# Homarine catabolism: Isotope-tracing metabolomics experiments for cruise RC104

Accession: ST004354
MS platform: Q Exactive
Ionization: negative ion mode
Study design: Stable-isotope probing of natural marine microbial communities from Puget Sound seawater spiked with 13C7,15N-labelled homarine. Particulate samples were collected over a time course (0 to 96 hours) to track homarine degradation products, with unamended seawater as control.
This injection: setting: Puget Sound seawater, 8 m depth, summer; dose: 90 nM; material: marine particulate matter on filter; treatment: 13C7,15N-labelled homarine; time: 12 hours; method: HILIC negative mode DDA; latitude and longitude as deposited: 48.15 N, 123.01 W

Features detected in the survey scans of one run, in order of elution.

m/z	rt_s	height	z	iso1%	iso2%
61.987	5	3.9e6	-	-	-
105.988	6	1.7e5	-	-	-
85.998	6	1.1e5	-	-	-
82.953	9	1.5e6	-	-	-
84.950	9	6.3e5	-	-	-
167.931	9	1.4e5	-	-	-
61.995	28	2.1e6	-	-	-
61.995	34	1.9e6	-	-	-
214.081	36	1.8e5	1	13	-
146.965	37	2.0e5	-	-	-
61.001	37	1.7e5	-	-	-
61.995	38	2.0e6	-	-	-
62.996	38	1.9e6	-	-	-
132.056	41	3.0e5	1	10	-
145.051	41	2.3e5	1	9	-
120.055	41	2.0e5	-	-	-
61.000	41	1.6e5	-	-	-
136.050	41	1.4e5	-	-	-
134.035	41	1.4e5	-	-	-
148.051	41	1.2e5	-	-	-
130.040	41	1.0e5	-	-	-
131.035	41	1.0e5	-	-	-
118.040	41	9.9e4	-	-	-
214.081	42	1.9e5	-	-	-
61.115	43	1.3e5	-	-	-
61.995	44	2.0e6	-	-	-
82.040	44	3.7e5	-	-	-
92.024	44	3.2e5	-	-	-
65.013	44	2.0e5	-	-	-
111.055	44	1.4e5	-	-	-
68.013	44	1.3e5	-	-	-
124.050	44	1.2e5	-	-	-
138.066	44	9.7e4	-	-	-
61.987	50	4.2e6	-	-	-
107.035	50	7.3e5	-	-	-
121.051	50	2.6e5	-	-	-
122.035	50	1.4e5	-	-	-
163.062	50	1.4e5	-	-	-
133.051	50	1.3e5	-	-	-
131.035	50	1.2e5	-	-	-
66.008	50	1.2e5	-	-	-
95.024	50	1.0e5	-	-	-
100.984	51	2.1e5	-	-	-
61.115	65	9.4e4	-	-	-
61.987	68	3.7e6	-	-	-
121.051	68	2.7e5	-	-	-
66.008	68	1.1e5	-	-	-
122.966	70	1.3e5	-	-	-
61.001	70	9.6e4	-	-	-
162.959	72	1.1e5	-	-	-
188.939	78	1.0e5	-	-	-
61.987	79	1.4e6	-	-	-
214.081	80	1.6e5	-	-	-
301.048	83	1.1e5	-	-	-
199.170	88	1.4e5	1	14	-
61.987	90	1.9e6	-	-	-
107.035	91	4.4e5	1	4	-
223.019	91	2.7e5	1	7	-
132.055	91	2.5e5	1	7	-
145.051	91	1.7e5	-	-	-
120.055	91	1.4e5	-	-	-
107.043	91	1.0e5	-	-	-
61.001	93	1.3e5	-	-	-
263.165	93	1.2e5	1	18	-
171.138	94	2.1e5	1	14	-
333.207	94	1.0e5	-	-	-
449.202	95	1.9e5	1	23	-
157.122	97	5.8e5	1	8	-
61.000	97	9.9e4	-	-	-
61.017	97	9.7e4	-	-	-
61.987	99	2.1e6	-	-	-
61.995	101	1.6e6	-	-	-
143.107	103	4.6e5	-	-	-
319.139	103	2.0e5	1	16	-
61.995	111	1.4e6	-	-	-
129.091	114	2.4e5	1	9	-
185.027	114	2.4e5	1	9	5
207.011	115	1.8e6	1	11	3
61.987	118	1.1e6	-	-	-
214.080	123	1.5e5	-	-	-
179.037	125	1.8e5	1	8	-
171.102	126	1.1e5	1	11	-
61.987	129	1.2e6	-	-	-
149.060	129	3.0e5	1	12	-
214.081	130	1.5e5	-	-	-
115.075	132	2.0e6	1	6	-
61.001	133	1.3e5	-	-	-
61.000	136	1.3e5	-	-	-
91.021	137	9.7e5	-	-	-
171.011	138	1.3e5	-	-	-
131.070	140	1.1e5	-	-	-
183.102	140	9.9e4	-	-	-
157.086	142	1.0e5	-	-	-
245.103	142	1.0e5	-	-	-
233.103	144	1.2e6	1	11	-
101.059	144	9.5e5	1	5	-
199.060	144	1.9e5	-	-	-
208.110	144	1.6e5	-	-	-
92.024	144	1.4e5	-	-	-
61.001	144	1.2e5	-	-	-
